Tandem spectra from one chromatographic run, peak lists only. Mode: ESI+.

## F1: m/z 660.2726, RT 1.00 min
86.0964 7; 97.0271 15; 115.0406 15; 130.0529 5; 152.0560 15; 190.0710 5; 200.1260 8; 210.1080 6; 211.0624 9; 218.1403 8; 228.1223 17; 246.1351 100; 247.1337 14; 264.1415 8; 378.1748 8; 510.2115 5; 596.2598 5; 642.2524 11

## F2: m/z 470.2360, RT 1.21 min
84.0811 39; 86.0604 56; 90.0557 49; 127.0876 100; 129.1070 51; 135.0297 39; 147.0754 51; 152.0603 89; 155.0828 36; 169.1008 70; 171.0746 38; 211.1026 43; 226.1198 61; 285.1037 38; 301.1882 45; 315.1640 36; 339.1581 40; 455.2320 92

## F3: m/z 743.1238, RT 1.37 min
105.0685 25; 112.0485 11; 196.1602 10; 317.6760 8; 338.0340 7; 341.0432 10; 411.0833 8; 455.9836 10; 500.5148 8; 518.6010 8; 539.9966 10; 540.1671 10; 541.0242 7; 558.0164 9; 590.1478 7; 622.0256 100; 623.0343 8; 625.1272 7

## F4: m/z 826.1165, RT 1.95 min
97.0279 2; 188.0708 26; 189.0734 5; 203.0942 2; 205.0981 14; 281.1192 2; 396.1862 2; 428.9116 2; 481.4926 2; 540.0034 4; 558.0109 2; 558.7165 2; 577.6093 2; 595.9026 2; 621.0964 2; 622.0276 100; 623.0292 15; 624.0248 3

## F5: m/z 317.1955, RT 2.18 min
84.0807 100; 110.0713 32; 120.0818 48; 129.1018 71; 174.1648 15; 177.1018 25; 185.0996 24; 203.0580 15; 208.1124 20; 209.1023 13; 214.1124 17; 224.1796 14; 229.1566 17; 239.1751 14; 252.9297 13; 271.1153 18; 278.1583 13; 312.1623 16

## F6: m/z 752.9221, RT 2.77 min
136.0746 27; 215.1394 91; 226.1192 31; 245.1266 21; 263.1405 23; 268.1674 34; 316.1866 30; 340.1552 27; 344.1815 100; 436.2321 30; 453.2362 25; 540.2882 21; 588.3026 86; 635.3657 24; 636.3464 24; 638.3531 36; 653.3635 44; 654.3647 23

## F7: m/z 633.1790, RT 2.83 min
153.0189 2; 155.0829 2; 187.1062 2; 225.1229 2; 303.0865 10; 325.0639 4; 325.1831 2; 331.1015 16; 332.0996 3; 390.2154 2; 433.2059 2; 483.1097 5; 484.1146 3; 487.1149 3; 521.1000 2; 595.3373 2; 631.1760 2; 633.1786 100

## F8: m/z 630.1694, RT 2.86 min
82.0673 8; 85.0324 16; 129.0568 10; 147.0641 12; 153.0189 12; 179.0338 8; 207.1165 8; 256.1258 9; 284.1226 11; 303.0864 100; 315.2031 10; 325.0712 37; 326.1722 9; 331.1011 72; 403.0830 13; 476.1140 57; 483.1091 21; 503.0879 9

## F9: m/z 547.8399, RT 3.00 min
86.0978 100; 129.0987 38; 211.1461 39; 231.1785 46; 240.1584 39; 284.1639 24; 313.6928 41; 327.6972 50; 333.1038 21; 341.9262 30; 350.4170 22; 362.7221 27; 376.2136 61; 376.7132 65; 432.7526 30; 461.3088 22; 475.2976 27; 508.3296 21

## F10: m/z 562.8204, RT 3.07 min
86.0976 46; 137.0802 23; 171.1484 72; 199.1042 100; 214.1452 23; 218.1423 23; 227.1080 39; 229.1203 23; 245.1344 22; 263.1367 23; 342.1854 25; 344.1851 68; 345.1826 22; 393.9047 25; 453.2152 21; 455.2636 42; 472.2946 29; 473.3016 24

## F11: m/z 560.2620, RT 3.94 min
136.0876 2; 160.0988 2; 186.0974 3; 288.9153 3; 304.1748 2; 439.5024 2; 441.2258 2; 445.9432 2; 461.8608 2; 465.2624 2; 483.2818 2; 506.2357 3; 524.2364 4; 549.7054 2; 554.2429 2; 557.2420 2; 558.2423 2; 560.2633 100

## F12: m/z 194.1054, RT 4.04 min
77.0394 4; 80.0557 6; 84.9600 5; 98.0591 6; 98.9883 7; 105.0494 6; 105.0712 4; 107.0483 22; 119.0152 8; 120.0812 5; 135.0434 100; 144.0446 8; 148.9441 6; 150.9681 4; 169.0089 6; 169.0841 13; 177.0180 6; 192.1415 3

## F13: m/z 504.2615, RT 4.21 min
86.0942 10; 102.0215 6; 119.0103 6; 184.0618 5; 270.9490 6; 288.9673 6; 313.0640 5; 400.4853 7; 428.0830 7; 439.6602 6; 464.8002 7; 468.2364 13; 469.2411 7; 486.2391 9; 486.2732 6; 502.2922 6; 502.7390 6; 504.2664 100

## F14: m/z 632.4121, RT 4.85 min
245.1541 6; 337.2519 5; 355.2631 100; 356.2663 22; 357.2699 3; 373.2731 22; 374.2745 5; 419.2608 3; 428.2686 2; 431.2757 22; 432.2816 4; 447.2413 14; 448.2425 5; 449.2903 2; 465.2542 22; 466.2592 3; 467.2539 2; 483.2635 4

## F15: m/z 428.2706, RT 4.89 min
145.1007 2; 147.1171 3; 161.1319 3; 199.1467 2; 213.1656 5; 227.1777 3; 245.1533 8; 247.1667 3; 273.1858 2; 319.2408 3; 337.2542 3; 338.2569 2; 355.2629 100; 356.2663 23; 357.2706 3; 373.2739 8; 411.2225 4; 412.2256 3

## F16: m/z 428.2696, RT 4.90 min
145.1001 3; 147.1157 3; 159.1181 3; 167.1044 3; 199.1467 5; 213.1628 4; 227.1786 3; 245.1549 7; 255.2082 3; 259.1681 3; 261.1844 2; 319.2404 3; 337.2541 7; 355.2628 100; 356.2668 30; 357.2684 3; 373.2717 4; 411.2193 5

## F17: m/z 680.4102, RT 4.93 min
241.1902 8; 267.1776 8; 269.1396 8; 281.2389 7; 355.2636 100; 356.2662 21; 373.2739 27; 374.2710 11; 428.2992 8; 447.2336 8; 465.2310 7; 465.2680 11; 475.0554 7; 579.8507 9; 614.8907 11; 632.9227 13; 633.3738 8; 651.8867 9

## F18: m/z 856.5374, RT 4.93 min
120.0808 21; 197.1296 17; 226.1258 15; 342.1844 15; 414.3066 18; 431.2707 48; 432.3084 23; 447.2422 97; 448.2556 17; 450.9478 18; 453.2536 73; 454.2659 18; 465.2521 75; 466.2526 16; 483.2666 19; 521.2443 16; 652.2166 18; 856.5373 100

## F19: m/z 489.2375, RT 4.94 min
80.9486 25; 82.9437 22; 115.9584 13; 143.0811 12; 157.1035 12; 182.0372 12; 325.1465 22; 342.1340 13; 411.2154 17; 420.1899 12; 429.2286 64; 431.2751 43; 433.2286 21; 447.2412 71; 448.2516 12; 453.2573 48; 465.2513 100; 466.2592 17

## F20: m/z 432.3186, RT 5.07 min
90.9764 62; 119.0888 46; 135.1200 86; 158.9608 40; 185.1302 61; 189.1130 65; 193.1209 65; 229.1685 39; 274.9236 48; 281.2384 48; 283.0936 46; 322.2511 52; 360.0812 100; 366.8395 48; 386.2250 40; 417.4381 40; 423.1905 86; 429.2404 43

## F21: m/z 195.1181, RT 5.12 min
107.0486 42; 115.0059 4; 134.0677 5; 135.0434 100; 136.0476 26; 173.0502 7; 195.1210 4

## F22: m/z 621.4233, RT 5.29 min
245.9334 7; 289.9422 10; 331.9521 9; 351.9556 10; 352.9518 10; 373.9604 8; 393.9698 21; 413.9752 9; 415.9666 19; 455.9911 24; 456.9993 8; 457.9862 9; 475.9847 18; 477.9859 40; 478.9995 8; 540.0057 100; 541.0062 15; 558.0184 35

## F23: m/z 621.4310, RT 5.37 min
125.9903 10; 247.9340 7; 289.9454 7; 292.9229 8; 331.9465 10; 351.9527 6; 352.9488 7; 393.9793 8; 395.9701 9; 413.9795 21; 415.9701 15; 455.9839 22; 457.9835 10; 475.9980 21; 477.9886 44; 540.0062 100; 541.0077 12; 558.0187 42

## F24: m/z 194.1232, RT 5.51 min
82.9336 5; 92.0456 5; 95.0497 15; 107.0477 44; 108.0528 6; 110.9747 5; 117.0295 8; 123.0900 7; 135.0434 100; 136.0492 14; 136.0997 6; 176.0850 9

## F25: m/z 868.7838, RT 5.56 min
84.0784 12; 90.9780 16; 227.0985 22; 234.1255 17; 337.2142 13; 352.0974 12; 437.1972 13; 452.2952 12; 453.1644 100; 454.1682 42; 455.1540 18; 460.8702 13; 536.8780 13; 554.5972 13; 609.3494 14; 624.8271 13; 714.7285 12; 771.3713 23

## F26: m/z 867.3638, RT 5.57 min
87.0567 12; 304.1237 11; 331.1594 10; 371.2509 11; 406.2480 11; 425.3246 10; 453.1650 100; 455.1772 17; 467.7825 10; 473.2429 11; 493.2660 10; 504.7440 11; 568.8040 11; 593.8525 10; 611.7940 10; 620.7363 12; 630.7600 13; 653.8935 11

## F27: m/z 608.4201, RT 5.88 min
195.1421 3; 215.1792 3; 243.2097 2; 247.1717 2; 275.2032 3; 339.2672 6; 357.2391 4; 357.2787 100; 358.2821 28; 403.2625 5; 403.7707 2; 412.2708 6; 421.7816 2; 431.2444 16; 432.2521 3; 449.2584 23; 450.2595 6; 467.2683 14

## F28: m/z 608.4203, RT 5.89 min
175.1479 3; 215.1785 3; 221.1492 2; 243.2087 3; 339.2688 4; 357.2790 100; 358.2828 27; 403.2663 4; 412.2735 3; 412.7820 3; 413.2407 4; 414.2416 2; 431.2473 16; 432.2503 5; 449.2574 22; 450.2607 10; 467.2705 15; 608.4175 5

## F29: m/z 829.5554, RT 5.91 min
357.2796 4; 415.2892 4; 416.2927 2; 435.2422 2; 437.1925 21; 437.2647 100; 438.1941 3; 438.2675 26; 439.2644 2; 440.2585 2; 456.2822 2; 627.9017 2; 752.4830 1; 757.5137 2; 759.5242 2; 825.5427 2; 827.5361 2; 829.5645 7

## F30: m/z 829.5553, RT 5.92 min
102.0564 1; 184.0769 4; 415.2825 6; 416.2749 2; 433.2935 1; 437.0102 1; 437.1923 15; 437.2630 100; 438.1912 7; 438.2664 19; 439.2655 3; 439.3567 1; 455.2713 2; 738.4143 1; 754.6978 1; 757.5120 2; 825.5513 2; 829.5548 5

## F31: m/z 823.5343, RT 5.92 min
226.9527 4; 297.1556 5; 413.2613 4; 415.2739 11; 431.2465 18; 432.2482 5; 432.2776 7; 437.1913 9; 437.2623 18; 447.2527 4; 449.2578 7; 455.2637 5; 627.4056 14; 627.8960 7; 628.3991 5; 816.0036 4; 821.5071 4; 823.5388 100

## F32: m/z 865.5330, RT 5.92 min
80.9468 14; 82.9457 5; 298.1708 4; 357.2776 4; 358.2925 4; 415.2795 7; 437.2648 25; 438.0029 6; 438.2637 4; 456.2513 4; 461.2349 6; 473.2390 100; 474.2395 16; 475.2386 44; 476.2334 8; 619.8640 4; 654.2987 6; 837.1368 5

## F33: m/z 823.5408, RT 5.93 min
412.7639 7; 415.2809 34; 416.2779 8; 431.2525 69; 432.2626 9; 437.1909 23; 437.2632 98; 438.2631 7; 449.2585 33; 450.2559 18; 467.2635 49; 582.8785 7; 600.3854 8; 618.3901 10; 627.3907 20; 627.8948 15; 628.3966 8; 823.5412 100

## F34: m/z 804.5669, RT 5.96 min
357.2790 3; 415.2815 100; 416.2850 19; 417.2875 2; 433.2921 15; 434.2965 2; 608.4208 2; 608.9205 2

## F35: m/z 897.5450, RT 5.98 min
107.9672 9; 147.0027 4; 181.0891 6; 407.1670 4; 437.2682 12; 438.2704 9; 477.2455 7; 483.2153 5; 501.3466 5; 504.9818 5; 509.7791 5; 547.2626 4; 665.0712 5; 850.0594 5; 851.5401 100; 852.5460 28; 853.5295 13; 863.4783 5

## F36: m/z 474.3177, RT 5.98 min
82.9438 5; 140.0708 23; 276.0816 6; 309.1354 4; 319.1829 5; 413.2371 22; 415.2810 100; 416.2859 14; 420.2565 4; 431.2439 44; 432.2488 8; 433.2911 14; 437.2690 13; 438.2625 6; 449.2563 30; 450.2605 7; 467.2699 20; 468.2675 10

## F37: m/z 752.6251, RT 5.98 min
213.1613 6; 230.1066 4; 259.8497 4; 299.1736 6; 348.1896 4; 357.2012 7; 359.1461 4; 360.3230 41; 361.1537 4; 362.3273 5; 415.2810 100; 416.2845 40; 417.2716 7; 433.2919 15; 434.3031 4; 483.0108 4; 567.2191 4; 611.6548 6

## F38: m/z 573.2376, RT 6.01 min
128.9510 5; 160.9227 5; 185.1174 4; 238.1572 4; 286.9899 5; 298.9039 5; 364.9417 5; 373.2199 5; 395.2430 6; 417.3019 6; 434.5187 6; 437.2640 100; 438.2646 27; 468.2749 5; 495.1677 6; 505.2486 18; 510.2114 6; 529.2254 5

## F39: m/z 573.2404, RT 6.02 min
96.0766 13; 226.9478 16; 235.1066 10; 251.9479 10; 264.9256 8; 323.1586 10; 382.2933 9; 392.8589 12; 437.1814 8; 437.2640 100; 438.2708 27; 439.2601 13; 449.2621 11; 455.2790 8; 461.2437 8; 478.2907 10; 505.2534 38; 532.1633 10

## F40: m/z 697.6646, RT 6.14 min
128.9557 11; 158.9643 6; 160.9671 6; 162.9789 6; 174.9397 6; 226.9520 10; 236.9744 8; 241.1640 6; 277.0534 5; 298.9474 6; 322.1439 6; 360.3214 100; 361.3279 28; 362.8731 6; 377.2522 7; 378.9541 6; 592.9803 6; 696.1261 6

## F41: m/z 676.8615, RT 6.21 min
132.9917 9; 158.9614 10; 179.1046 8; 197.9684 8; 198.9317 7; 200.9510 100; 206.9121 7; 223.0921 9; 226.9541 8; 226.9896 7; 290.9108 7; 310.3249 7; 337.1533 8; 362.8662 7; 365.2005 8; 404.9230 7; 421.9148 8; 494.1833 8

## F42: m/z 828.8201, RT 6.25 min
80.9492 13; 90.9766 17; 158.9630 11; 184.0730 100; 200.9477 19; 216.9491 13; 218.0771 13; 226.9522 43; 252.8805 13; 336.9340 15; 352.9178 11; 362.9595 10; 366.8836 15; 488.8781 12; 510.9565 9; 615.0120 9; 687.6376 10; 793.6394 11

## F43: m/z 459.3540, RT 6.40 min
90.9749 11; 128.9544 6; 184.8841 11; 189.1658 7; 209.0813 7; 212.2328 11; 215.1479 14; 219.1819 12; 252.9632 11; 269.9520 6; 274.0468 12; 275.1655 5; 339.2884 7; 367.1616 8; 457.3436 13; 459.3578 100

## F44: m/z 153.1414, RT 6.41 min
82.0650 12; 96.0807 11; 108.0682 5; 124.1035 9; 125.1056 12; 153.1398 100

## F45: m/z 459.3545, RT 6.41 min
90.9777 8; 116.0705 10; 120.9864 8; 128.9540 9; 167.0199 9; 184.8861 6; 232.9208 8; 239.0836 6; 249.1848 9; 263.1203 9; 274.1845 8; 313.1165 8; 318.2086 8; 321.8648 8; 404.3451 7; 415.2199 9; 440.1943 7; 459.3533 100

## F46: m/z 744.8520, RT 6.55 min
107.0845 10; 158.9628 25; 184.0764 13; 195.1091 9; 200.9534 100; 226.9532 24; 252.2696 9; 294.9325 8; 336.9276 24; 348.8552 7; 352.9207 10; 404.9156 15; 475.9231 7; 537.5195 8; 580.2307 8; 642.8646 8; 682.4992 8; 742.4930 7

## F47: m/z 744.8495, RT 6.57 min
90.9788 10; 132.9911 10; 158.9655 9; 184.0746 40; 200.9523 100; 226.9508 22; 241.2465 8; 242.9385 7; 288.1502 7; 336.9248 65; 339.3057 9; 346.7945 9; 404.8414 9; 404.9071 8; 472.9131 9; 632.6270 7; 742.4953 8; 742.5640 7

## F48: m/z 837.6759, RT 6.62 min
86.0948 22; 90.9768 16; 124.9979 16; 146.9848 15; 158.9633 19; 184.0742 85; 226.9514 100; 362.9304 25; 430.9132 29; 498.8945 14; 654.6213 52; 655.6248 27; 656.5972 23; 657.5796 14; 773.5129 11; 778.6078 59; 779.6115 34; 837.6876 30

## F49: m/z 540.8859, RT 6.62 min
90.9753 17; 109.1014 12; 126.0985 11; 128.9550 20; 158.9567 9; 182.9672 8; 184.8894 16; 200.9523 100; 256.2693 31; 264.2718 8; 284.2993 18; 294.8645 7; 311.2268 11; 311.2959 29; 312.2986 10; 336.9182 15; 362.8497 8; 537.3935 8

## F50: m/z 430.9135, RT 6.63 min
90.9771 62; 158.9650 100; 160.8189 3; 162.0161 4; 226.9497 41; 256.2636 5; 285.2436 5; 300.2055 7; 311.3020 8; 326.3463 4; 373.2279 3; 385.2191 4; 395.2034 3; 399.0538 4; 429.2774 8; 429.3170 46

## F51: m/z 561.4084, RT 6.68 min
90.9788 47; 111.0808 47; 158.9627 40; 167.0542 44; 184.8887 100; 199.1551 52; 205.0590 44; 259.1632 42; 274.0441 50; 291.2019 52; 320.8343 40; 337.1915 44; 354.3013 43; 394.0546 41; 419.1840 52; 473.8141 39; 549.5459 42; 559.5116 42

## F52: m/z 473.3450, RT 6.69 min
90.9755 8; 128.9536 12; 156.0094 9; 172.9891 7; 197.1176 9; 200.9523 100; 206.1508 8; 212.2296 10; 224.8924 7; 226.9570 10; 230.2458 8; 253.0551 13; 273.1968 11; 305.2978 8; 337.2146 8; 338.2304 9; 465.4658 8; 473.3458 91

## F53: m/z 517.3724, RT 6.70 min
98.0477 8; 105.0728 8; 121.0983 10; 121.9884 14; 125.0216 8; 185.8849 8; 202.9841 8; 252.8818 8; 256.2626 8; 257.2637 11; 260.2133 10; 282.2734 7; 284.2534 8; 285.2718 16; 453.2696 8; 514.4283 10; 515.4164 14; 517.3706 100

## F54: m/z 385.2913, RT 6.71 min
184.8869 16; 185.8894 6; 193.1566 7; 235.2004 6; 247.1650 6; 250.1771 6; 306.0906 5; 323.2479 5; 327.1094 6; 383.3099 8; 385.2906 100

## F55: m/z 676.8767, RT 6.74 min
134.0203 5; 135.0802 5; 158.9611 5; 200.9522 100; 201.9584 5; 203.8441 5; 213.0075 5; 226.9582 7; 252.2655 5; 264.9262 7; 268.9405 5; 284.8206 5; 336.9287 41; 404.9221 18; 405.0644 6; 449.3353 4; 608.9789 4; 673.6342 4

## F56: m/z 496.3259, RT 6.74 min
83.0605 32; 84.0614 7; 90.9760 92; 92.9298 5; 158.9639 100; 177.0786 12; 213.0007 7; 226.9521 100; 395.3305 8; 420.4405 8; 444.3906 5; 453.2477 9; 494.5656 6; 496.3325 47

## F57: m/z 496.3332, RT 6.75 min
83.0620 39; 90.9769 69; 110.0598 10; 156.9439 9; 158.9633 100; 179.1040 8; 203.9096 9; 212.2401 12; 222.9761 9; 226.9506 85; 242.2428 10; 252.8785 13; 302.7955 9; 357.1824 10; 406.2402 10; 493.2400 10; 494.2672 14; 496.3347 50

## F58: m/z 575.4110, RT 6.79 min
128.9503 8; 200.9501 21; 207.1330 10; 226.9570 10; 229.0746 9; 244.9746 6; 257.2087 8; 319.1759 12; 348.7879 8; 372.1611 8; 378.9167 13; 393.8326 8; 406.4162 7; 439.2867 6; 456.0702 7; 475.4005 10; 540.8263 7; 575.4102 100

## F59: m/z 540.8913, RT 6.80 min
84.0814 4; 143.1050 5; 158.9669 5; 200.9526 100; 201.9630 6; 256.2598 32; 257.2626 10; 258.2653 4; 264.2695 20; 265.2718 5; 282.2778 7; 283.2758 11; 284.2983 9; 285.2980 4; 311.2932 9; 501.3297 4; 538.4069 5; 538.5327 5

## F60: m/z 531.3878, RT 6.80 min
89.0607 5; 90.9757 19; 102.0901 10; 120.9819 5; 184.8959 5; 200.9487 14; 205.1503 5; 232.1058 5; 242.2429 5; 283.2631 53; 284.2720 18; 300.9687 5; 351.2959 5; 489.4399 5; 528.4976 16; 528.6680 6; 529.5070 10; 531.3901 100

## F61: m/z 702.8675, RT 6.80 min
90.9780 15; 158.9639 33; 159.9682 5; 184.0699 18; 200.9495 7; 226.9510 100; 228.9567 8; 292.8967 6; 294.9392 11; 306.9175 6; 352.9681 6; 353.1816 6; 360.8569 5; 362.8551 7; 362.9227 13; 454.7368 7; 470.9083 6; 699.9916 6

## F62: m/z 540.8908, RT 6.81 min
90.9755 4; 158.9627 12; 163.0709 5; 184.8872 7; 200.9503 100; 201.9617 9; 224.8896 5; 226.9532 6; 256.2355 6; 256.2620 30; 264.2679 21; 265.2734 14; 274.2814 4; 283.2623 9; 284.2948 9; 310.2749 5; 311.2939 31; 538.5313 6

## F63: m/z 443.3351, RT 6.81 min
90.9779 6; 128.9562 6; 133.0721 7; 174.9561 10; 184.8800 5; 203.0212 4; 215.1052 8; 217.0783 8; 237.1409 6; 262.1396 9; 325.2579 7; 377.2448 7; 381.3116 5; 397.2706 8; 423.2381 6; 441.3077 7; 441.3493 6; 443.3352 100

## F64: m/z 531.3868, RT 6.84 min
90.9761 13; 95.0869 8; 111.1195 4; 119.0822 4; 158.9630 7; 200.9487 6; 216.9201 4; 237.0488 3; 283.1860 5; 283.2641 42; 284.2688 14; 311.2939 5; 329.2531 4; 346.7986 3; 509.3340 5; 528.4865 4; 529.4332 4; 531.3868 100

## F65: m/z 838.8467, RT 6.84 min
86.0969 14; 158.9661 17; 184.0741 39; 226.9515 100; 289.2459 6; 294.9346 10; 321.8812 6; 336.9268 8; 362.9256 65; 366.9803 6; 430.9120 27; 654.6157 75; 655.6152 12; 656.6024 10; 657.6012 9; 778.6060 40; 779.6094 24; 780.5944 20

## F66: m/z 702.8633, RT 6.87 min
90.9766 13; 158.9630 20; 184.0726 20; 226.8846 5; 226.9512 100; 227.8800 3; 227.9498 6; 228.9549 4; 255.1500 5; 294.8622 6; 296.9530 3; 362.9257 15; 367.2930 3; 391.1609 3; 430.9215 7; 447.8485 5; 503.8253 3; 617.2090 5

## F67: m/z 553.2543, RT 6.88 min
90.9776 3; 216.9215 6; 226.9463 4; 234.9788 4; 252.2681 3; 255.2518 3; 280.9711 3; 282.8485 2; 313.1792 2; 339.1322 3; 419.1861 8; 479.2280 2; 497.2858 3; 550.3309 3; 550.5677 3; 550.6334 13; 551.6237 18; 553.2580 100

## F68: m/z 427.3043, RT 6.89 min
90.9759 100; 128.1036 6; 158.9649 60; 167.1041 6; 184.8841 16; 205.0787 5; 222.1565 6; 226.9520 10; 253.0997 6; 274.9860 7; 301.1402 6; 315.1710 7; 317.0768 7; 343.2198 7; 357.1540 14; 359.1364 7; 425.3589 7; 427.3026 28

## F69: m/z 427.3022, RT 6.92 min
90.9773 100; 125.0945 7; 158.9632 65; 181.0831 7; 189.0150 11; 210.1803 5; 223.0369 5; 226.9487 22; 241.9914 5; 270.8810 4; 301.1443 22; 345.0352 6; 357.1459 16; 389.2503 5; 424.3927 5; 425.2178 5; 425.2853 13; 427.3052 84

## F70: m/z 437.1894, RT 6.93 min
119.0874 7; 122.9566 7; 137.0995 7; 147.1155 7; 149.1342 8; 184.8879 38; 185.8873 9; 202.9124 9; 202.9918 8; 203.8940 8; 212.1468 6; 217.1245 6; 221.1529 7; 252.8789 15; 357.1421 12; 371.1639 11; 375.3288 8; 437.1944 100

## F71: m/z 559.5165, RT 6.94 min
90.9765 18; 107.0447 5; 128.9559 13; 135.1200 5; 158.9646 5; 159.9663 5; 216.9208 5; 226.8747 8; 226.9502 12; 241.0731 5; 241.1073 5; 243.1608 5; 277.1346 6; 277.1713 5; 311.2993 8; 353.2611 7; 375.1524 6; 559.5152 100

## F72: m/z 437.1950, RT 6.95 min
111.0801 9; 119.0834 9; 122.0659 10; 184.8876 81; 185.8994 7; 189.1693 7; 202.8963 13; 237.0824 9; 252.8772 26; 255.1348 10; 277.1797 9; 324.2042 7; 357.2809 15; 394.3733 14; 434.3374 7; 435.2857 11; 435.3322 8; 437.1929 100

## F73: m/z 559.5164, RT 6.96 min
90.9755 9; 123.0357 7; 134.9113 5; 148.9530 6; 158.9612 10; 164.9247 5; 184.8815 7; 216.9291 12; 218.9158 8; 226.9509 13; 238.9281 8; 256.2625 6; 357.1447 22; 358.1412 6; 387.0106 23; 509.7971 7; 530.2918 6; 559.5170 100

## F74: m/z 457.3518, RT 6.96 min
83.0635 7; 120.0858 5; 181.1256 5; 182.8874 5; 184.8989 9; 184.9824 6; 203.8965 6; 225.0070 7; 243.0986 6; 247.1590 7; 252.8765 9; 291.1208 10; 357.1678 6; 412.3448 5; 413.2591 6; 418.2168 6; 425.2817 5; 457.3531 100

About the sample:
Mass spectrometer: maXis
Study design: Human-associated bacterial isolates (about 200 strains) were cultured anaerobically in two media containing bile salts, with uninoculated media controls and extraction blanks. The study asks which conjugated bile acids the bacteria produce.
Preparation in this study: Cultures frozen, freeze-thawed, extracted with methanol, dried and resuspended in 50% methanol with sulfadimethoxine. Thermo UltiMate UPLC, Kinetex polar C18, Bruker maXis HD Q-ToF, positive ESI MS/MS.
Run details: run type: medium control; method: polar C18 reverse phase, positive ESI, maXis Q-ToF; strain: Propionibacterium acnes HL037PA1; extract: methanol; medium: fecal culture medium with bile salts; time: 72 h anaerobic incubation
Project: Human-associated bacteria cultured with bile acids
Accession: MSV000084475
